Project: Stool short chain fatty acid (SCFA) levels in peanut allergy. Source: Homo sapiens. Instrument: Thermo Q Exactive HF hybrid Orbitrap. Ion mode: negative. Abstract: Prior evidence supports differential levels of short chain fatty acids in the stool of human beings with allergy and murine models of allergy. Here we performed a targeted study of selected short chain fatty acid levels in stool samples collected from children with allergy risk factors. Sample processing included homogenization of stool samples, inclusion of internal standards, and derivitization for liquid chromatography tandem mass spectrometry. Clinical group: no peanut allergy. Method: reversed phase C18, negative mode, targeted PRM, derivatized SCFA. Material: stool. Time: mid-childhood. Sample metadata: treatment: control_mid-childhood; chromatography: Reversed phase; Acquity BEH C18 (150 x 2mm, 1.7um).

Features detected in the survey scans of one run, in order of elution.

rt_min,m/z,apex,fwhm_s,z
6.20,238.0826,8.0e3,2,-
6.20,168.9477,6.9e3,5,-
6.20,487.2365,7.3e3,2,-
6.20,187.8878,6.7e3,7,-
6.20,195.8100,5.9e3,3,-
6.21,311.0814,9.8e3,2,-
6.21,369.9051,9.3e3,57,-
6.21,197.8070,7.6e3,11,-
6.21,259.8157,7.1e3,12,-
6.21,345.8637,5.9e3,2,-
6.22,172.8291,8.1e3,18,-
6.22,204.9658,6.0e3,2,-
6.22,343.1215,6.0e3,3,-
6.22,426.8476,7.2e3,3,-
6.22,388.8734,6.2e3,4,-
6.23,267.8864,8.1e3,65,-
6.23,295.8812,8.1e3,16,-
6.23,220.9231,7.5e3,16,-
6.23,373.1322,6.6e3,6,-
6.23,203.8435,5.9e3,7,-
6.23,355.9559,2.0e4,3,-
6.23,199.9387,1.9e4,64,-
6.24,325.0550,1.4e4,3,-
6.24,268.9202,7.6e3,31,-
6.24,258.0648,7.5e3,2,-
6.24,236.1034,6.6e3,19,-
6.24,301.1288,6.6e3,8,-
6.24,166.0134,6.5e3,17,-
6.24,168.9474,6.4e3,3,-
6.24,194.9361,6.1e3,3,-
6.24,381.9324,7.6e3,2,-
6.24,464.8685,6.4e3,5,-
6.24,173.0444,6.6e3,5,-
6.24,214.1440,6.5e3,5,-
6.25,284.9154,5.8e3,7,-
6.25,259.9089,6.9e3,2,-
6.25,236.9357,6.5e3,6,-
6.26,298.8868,1.8e4,159,-
6.26,183.9135,9.7e3,35,-
6.26,274.9598,7.0e3,14,-
6.26,291.1094,6.7e3,2,-
6.26,164.8350,6.3e3,11,-
6.26,284.9554,6.3e3,2,-
6.26,261.8918,1.3e4,47,-
6.26,259.0131,7.0e3,10,-
6.26,373.1685,6.5e3,5,-
6.26,216.8884,5.8e3,4,-
6.27,174.9963,1.8e4,9,-
6.27,164.0454,6.9e3,16,-
6.27,324.9421,6.7e3,15,-
6.27,175.0600,7.6e3,32,-
6.27,430.9277,7.1e3,9,-
6.27,238.8705,5.8e3,3,-
6.27,357.1375,5.8e3,5,-
6.27,155.1429,7.6e3,14,-
6.27,168.9477,6.8e3,4,-
6.28,339.1205,1.3e4,2,-
6.28,462.8785,7.6e3,46,-
6.28,247.8896,7.2e3,4,-
6.28,222.9187,7.2e3,8,-
6.28,384.8746,6.9e3,2,-
6.28,488.8281,6.3e3,2,-
6.28,152.8824,6.2e3,7,-
6.28,282.9494,5.9e3,2,-
6.28,269.0485,5.8e3,2,-
6.29,470.8855,7.3e3,11,-
6.29,231.1231,1.1e4,26,-
6.29,294.1284,8.8e3,3,-
6.29,393.8933,6.1e3,3,-
6.30,320.1175,7.6e3,3,-
6.30,296.0883,6.6e3,3,-
6.30,250.9151,5.9e3,3,-
6.30,390.8916,6.1e3,2,-
6.30,369.8604,5.7e3,2,-
6.31,347.1365,1.6e4,3,-
6.31,219.8618,1.0e4,51,-
6.31,160.8915,8.7e3,37,-
6.31,215.0665,6.6e3,18,-
6.31,343.1216,7.3e3,5,-
6.31,374.1464,6.7e3,2,-
6.32,287.0782,7.8e3,2,-
6.32,387.8756,7.4e3,16,-
6.32,390.8740,7.3e3,5,-
6.32,352.8728,6.6e3,5,-
6.32,314.8732,6.6e3,12,-
6.32,326.8791,6.3e3,9,-
6.32,368.9188,6.1e3,11,-
6.32,174.0842,6.9e3,16,-
6.32,306.8770,5.9e3,4,-
6.33,362.1830,6.1e3,2,-
6.33,187.8878,5.8e3,6,-
6.33,312.8752,5.7e3,4,-
6.33,250.0463,1.1e4,3,-
6.33,437.8478,8.8e3,64,-
6.34,209.0116,6.1e3,9,-
6.34,291.8740,7.1e3,4,-
6.35,201.1123,7.0e3,10,-
6.35,238.8704,7.7e3,21,-
6.35,287.9053,6.4e3,16,-
6.36,181.0148,1.1e4,9,-
